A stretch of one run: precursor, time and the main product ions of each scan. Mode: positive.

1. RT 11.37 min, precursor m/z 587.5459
[587.543] 100
[584.609] 5
[125.064] 4
[205.037] 4
[108.083] 4
[179.101] 4

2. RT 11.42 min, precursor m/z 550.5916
[550.590] 100
[296.327] 56
[267.269] 25
[284.328] 16
[297.329] 13
[534.597] 13
[95.086] 10
[299.351] 9
[282.318] 9
[272.297] 8
[548.556] 7
[298.350] 6
[254.286] 6
[380.389] 5
[284.356] 5
[168.169] 5
[338.356] 5

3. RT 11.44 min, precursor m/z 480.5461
[480.548] 100
[356.386] 12
[478.525] 5
[300.330] 5
[256.304] 5
[427.466] 5
[211.059] 4
[357.392] 4
[184.206] 4
[237.022] 3
[338.375] 3
[201.011] 3
[390.179] 3
[182.094] 3

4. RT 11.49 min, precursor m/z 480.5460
[480.547] 100
[356.384] 18
[282.310] 6
[478.524] 6
[226.220] 4
[284.327] 3
[172.202] 3
[179.034] 3
[207.022] 3
[310.348] 3
[351.147] 3
[263.182] 3
[340.374] 3
[282.270] 3

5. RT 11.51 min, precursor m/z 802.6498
[734.658] 100
[735.654] 42
[736.665] 18
[621.484] 15
[756.621] 9
[745.459] 8
[355.059] 8
[186.117] 8
[437.206] 7
[715.693] 7
[601.530] 6
[753.419] 6
[251.098] 6
[139.040] 6
[333.058] 5
[661.656] 5

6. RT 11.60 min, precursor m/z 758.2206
[184.073] 100
[299.060] 58
[359.027] 28
[167.055] 26
[300.061] 21
[239.095] 19
[225.042] 16
[415.033] 15
[355.072] 14
[429.092] 10
[281.048] 10
[360.028] 8
[301.062] 7
[356.071] 7
[417.034] 6
[416.035] 6
[344.975] 5
[185.079] 5
[240.098] 5
[361.028] 5
[503.107] 4
[149.047] 4
[241.091] 4
[430.088] 4
[373.082] 3
[285.010] 3
[226.042] 3
[341.015] 3

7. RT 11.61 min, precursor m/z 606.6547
[606.651] 100
[282.315] 17
[296.332] 16
[352.386] 11
[323.330] 10
[340.390] 10
[603.401] 10
[590.659] 8
[268.278] 7
[239.117] 6
[328.355] 6
[344.973] 6
[323.161] 5
[588.603] 5
[297.344] 5
[191.106] 5
[324.321] 5
[370.374] 5

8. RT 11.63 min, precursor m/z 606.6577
[606.657] 100
[604.650] 11
[267.274] 10
[296.334] 6
[328.361] 6
[380.223] 6
[539.400] 6
[469.071] 6
[136.978] 6
[352.349] 5
[356.393] 5
[324.332] 5
[325.363] 5
[352.383] 5
[279.146] 5
[323.274] 5
[310.350] 5
[268.147] 4
[317.007] 4
[297.338] 4
[298.312] 4

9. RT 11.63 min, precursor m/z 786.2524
[184.073] 100
[722.629] 17
[185.077] 11
[740.426] 11
[782.556] 10
[577.512] 7
[739.427] 7
[420.261] 6
[717.519] 6
[166.002] 6
[418.036] 6
[175.125] 5
[600.489] 5
[725.552] 5

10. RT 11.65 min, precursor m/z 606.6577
[606.653] 100
[282.315] 11
[267.270] 8
[354.375] 7
[296.342] 7
[323.330] 7
[328.358] 7
[340.360] 7
[603.419] 7
[268.278] 6
[459.260] 6
[604.635] 6
[286.275] 6
[590.668] 6
[297.338] 5
[603.632] 5
[281.147] 5
[239.090] 5
[284.323] 5
[310.295] 5
[285.112] 5

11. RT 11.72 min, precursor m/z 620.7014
[620.705] 100
[540.003] 66
[300.327] 44
[477.992] 26
[393.970] 23
[558.018] 18
[475.991] 13
[415.968] 12
[541.035] 12
[560.020] 11
[540.998] 10
[349.958] 9
[301.338] 9
[114.101] 8
[95.087] 8
[290.932] 8
[292.913] 8
[329.946] 8
[455.993] 7
[331.948] 7
[340.385] 7
[394.970] 7
[392.293] 7
[353.974] 7
[295.145] 7
[491.699] 7
[373.992] 6
[268.986] 6

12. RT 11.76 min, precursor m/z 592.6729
[592.673] 100
[356.387] 15
[590.647] 3
[284.335] 3
[338.375] 1
[357.389] 1
[590.592] 1
[358.393] 1
[340.398] 1
[100.077] 1
[304.154] 1
[339.381] 1
[272.301] 1
[352.352] 1
[235.243] 1
[347.277] 1
[589.627] 1
[282.314] 1
[293.045] 1
[590.448] 1
[381.151] 1
[424.458] 1
[368.301] 1

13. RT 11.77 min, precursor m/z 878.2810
[237.080] 100
[239.073] 24
[238.078] 23
[286.993] 11
[259.048] 8
[351.249] 5
[286.957] 5
[312.108] 5
[311.100] 5
[806.580] 5
[223.063] 5
[323.119] 4
[168.041] 4
[184.072] 4
[273.101] 4
[359.015] 4
[287.968] 4
[359.040] 4
[372.178] 4
[600.461] 4

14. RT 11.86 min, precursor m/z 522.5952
[522.594] 100
[267.270] 10
[284.329] 8
[296.330] 7
[520.576] 7
[352.936] 6
[461.247] 6
[298.352] 6
[338.367] 5
[305.030] 5
[480.009] 5
[465.257] 5
[284.297] 5

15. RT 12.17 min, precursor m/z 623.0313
[540.005] 100
[623.031] 86
[558.017] 39
[477.990] 37
[620.702] 20
[475.991] 20
[455.985] 20
[331.956] 16
[541.017] 15
[415.977] 15
[413.971] 13
[393.967] 13
[351.958] 7
[457.980] 6
[287.950] 6
[373.965] 5
[329.960] 5
[311.950] 5
[204.973] 5
[354.942] 5
[371.962] 5
[559.024] 5
[291.934] 5
[391.968] 4
[352.941] 4
[125.994] 4
[247.934] 4
[494.009] 4

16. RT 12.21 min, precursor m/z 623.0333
[623.033] 100
[540.008] 76
[477.989] 41
[558.019] 34
[393.972] 25
[475.991] 20
[455.993] 17
[541.005] 13
[413.977] 11
[620.708] 11
[331.956] 10
[415.975] 9
[351.958] 8
[559.021] 7
[269.934] 7
[292.921] 6
[457.976] 6
[245.937] 6
[373.964] 6
[411.974] 5
[289.944] 5
[247.938] 5
[353.956] 5
[371.971] 5
[248.973] 5
[274.926] 5
[478.990] 4
[291.939] 4

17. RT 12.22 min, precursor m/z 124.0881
[124.089] 100
[107.063] 16
[122.099] 9
[121.088] 5
[108.078] 5
[106.069] 4
[105.046] 3
[122.084] 3

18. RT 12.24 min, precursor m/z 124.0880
[124.088] 100
[107.064] 19
[122.096] 5
[108.052] 4
[118.106] 3

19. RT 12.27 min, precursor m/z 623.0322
[540.005] 100
[623.036] 86
[477.993] 34
[558.021] 28
[393.973] 27
[475.995] 26
[415.972] 24
[455.996] 16
[413.975] 15
[457.986] 12
[331.961] 11
[541.018] 11
[125.994] 9
[289.941] 8
[333.950] 8
[291.941] 8
[351.959] 7
[274.932] 7
[395.961] 7
[290.925] 7
[559.023] 6
[329.960] 6
[371.969] 6
[353.957] 5
[204.975] 5
[269.935] 5
[216.921] 5
[226.950] 5

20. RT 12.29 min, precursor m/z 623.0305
[540.006] 100
[623.032] 74
[558.016] 35
[477.988] 29
[455.985] 24
[393.969] 22
[475.996] 18
[413.976] 15
[415.971] 15
[331.953] 14
[541.008] 13
[226.954] 10
[351.958] 9
[457.981] 6
[289.942] 6
[353.959] 6
[411.981] 6
[288.932] 5
[125.992] 5
[204.975] 5
[287.950] 4
[478.986] 4
[333.949] 4
[291.938] 4
[416.965] 4
[216.924] 4
[559.020] 4
[329.954] 4

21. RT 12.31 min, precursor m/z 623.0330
[623.029] 100
[540.006] 97
[477.988] 34
[558.018] 29
[393.967] 20
[415.970] 17
[475.996] 17
[413.974] 16
[455.987] 16
[331.954] 12
[541.006] 9
[287.945] 8
[457.985] 8
[351.956] 7
[289.937] 7
[311.947] 6
[291.939] 6
[478.984] 5
[125.990] 5
[226.953] 5
[329.962] 5
[416.960] 5
[354.940] 4
[391.969] 4
[248.980] 4
[394.968] 4
[158.970] 4
[309.947] 4

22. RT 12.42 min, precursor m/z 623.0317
[540.005] 100
[623.032] 86
[477.990] 39
[558.016] 30
[393.970] 23
[475.993] 22
[455.986] 20
[415.972] 14
[413.978] 13
[541.008] 12
[331.953] 12
[351.959] 8
[457.983] 7
[289.944] 7
[478.986] 6
[269.936] 5
[373.962] 5
[329.959] 5
[559.020] 4
[353.954] 4
[125.992] 4
[391.976] 4
[291.938] 4
[287.947] 4
[333.949] 4
[395.969] 4
[290.928] 4
[352.945] 3

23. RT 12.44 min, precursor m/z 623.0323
[540.005] 100
[623.032] 93
[477.989] 38
[558.016] 37
[475.992] 23
[393.971] 21
[455.987] 20
[415.972] 16
[331.953] 12
[413.976] 12
[541.011] 10
[351.958] 8
[289.942] 8
[457.986] 6
[269.937] 6
[353.956] 5
[478.993] 5
[391.973] 5
[291.939] 4
[373.966] 4
[309.953] 4
[329.960] 4
[395.966] 4
[354.937] 4
[204.973] 3
[559.015] 3
[416.962] 3
[494.006] 3

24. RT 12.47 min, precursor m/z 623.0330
[623.032] 100
[540.006] 96
[477.990] 40
[558.017] 36
[393.970] 25
[475.994] 21
[455.987] 20
[415.971] 15
[413.977] 15
[541.009] 13
[331.955] 13
[289.943] 9
[351.959] 8
[457.983] 8
[287.949] 6
[478.989] 6
[373.963] 5
[269.940] 5
[290.928] 5
[395.965] 5
[333.946] 5
[352.945] 4
[291.941] 4
[329.956] 4
[248.982] 4
[559.020] 4
[353.955] 4
[349.967] 4

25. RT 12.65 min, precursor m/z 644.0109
[644.011] 100
[602.030] 41
[622.029] 19
[250.935] 13
[518.009] 10
[603.058] 9
[597.582] 9
[266.916] 8
[337.210] 8
[263.966] 6
[238.098] 6
[399.721] 6
[450.775] 6
[582.008] 6
[478.734] 6
[310.844] 5
[203.191] 5
[145.017] 5
[597.947] 5
[346.870] 5
[605.394] 5
[232.930] 5
[120.996] 5
[309.910] 5
[457.375] 5
[603.013] 4
[532.797] 4

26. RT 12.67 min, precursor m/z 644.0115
[644.012] 100
[602.021] 48
[250.936] 14
[622.029] 12
[266.920] 11
[603.019] 9
[597.946] 8
[518.003] 7
[542.013] 7
[288.134] 6
[485.738] 6
[575.010] 6
[342.997] 6
[560.123] 6
[601.958] 6
[472.799] 5
[102.098] 5
[459.675] 5
[291.934] 5
[404.856] 5
[206.963] 5
[224.803] 5
[273.012] 5
[521.756] 5
[554.737] 5
[290.926] 5
[280.873] 5
[378.353] 5

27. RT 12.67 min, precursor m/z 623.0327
[623.033] 100
[540.006] 92
[477.990] 36
[558.018] 30
[475.994] 21
[393.971] 18
[455.987] 15
[415.974] 13
[541.011] 12
[413.977] 12
[331.955] 10
[351.960] 7
[457.984] 6
[289.943] 6
[353.953] 4
[395.964] 4

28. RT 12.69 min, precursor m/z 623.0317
[540.006] 100
[623.032] 98
[477.989] 37
[558.016] 33
[475.994] 24
[393.970] 22
[455.987] 21
[413.977] 15
[415.973] 14
[331.954] 12
[541.007] 11
[351.960] 10
[457.985] 7
[289.943] 7
[353.956] 6
[287.948] 5
[290.928] 5
[333.950] 5
[478.991] 4
[291.940] 4
[269.937] 4
[373.963] 4
[329.957] 4
[559.020] 4
[395.971] 3
[391.976] 3

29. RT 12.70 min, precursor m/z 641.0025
[602.026] 100
[641.009] 46
[622.029] 19
[603.033] 16
[526.728] 11
[475.717] 10
[131.958] 9
[244.107] 8
[250.935] 8
[413.949] 8
[443.029] 8
[222.035] 8
[577.302] 8
[403.161] 7
[603.998] 7
[272.943] 7
[518.812] 6
[475.983] 6
[331.176] 6
[457.811] 6
[582.026] 6
[591.573] 6
[177.001] 6
[224.933] 6
[252.945] 6

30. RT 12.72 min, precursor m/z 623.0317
[623.032] 100
[540.007] 100
[477.989] 41
[558.017] 34
[475.994] 24
[393.970] 23
[455.987] 21
[413.977] 14
[415.972] 13
[331.953] 12
[541.009] 11
[351.959] 7
[289.942] 7
[457.983] 6
[353.954] 5
[287.949] 5
[291.940] 5
[395.968] 4
[478.990] 4
[333.948] 4
[290.927] 4
[373.964] 4
[329.956] 4
[269.938] 4
[349.964] 4
[352.944] 4
[559.018] 4

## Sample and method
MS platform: maXis
Study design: Fungus garden of the leafcutter-like ant Trachymyrmex septentrionalis was deconstructed into fungus garden samples, corn flour substrate, ant trash and ants. Extracts were profiled by LC-MS/MS to map the chemistry of each component.
Method: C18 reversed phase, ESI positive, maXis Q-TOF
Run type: blank
Data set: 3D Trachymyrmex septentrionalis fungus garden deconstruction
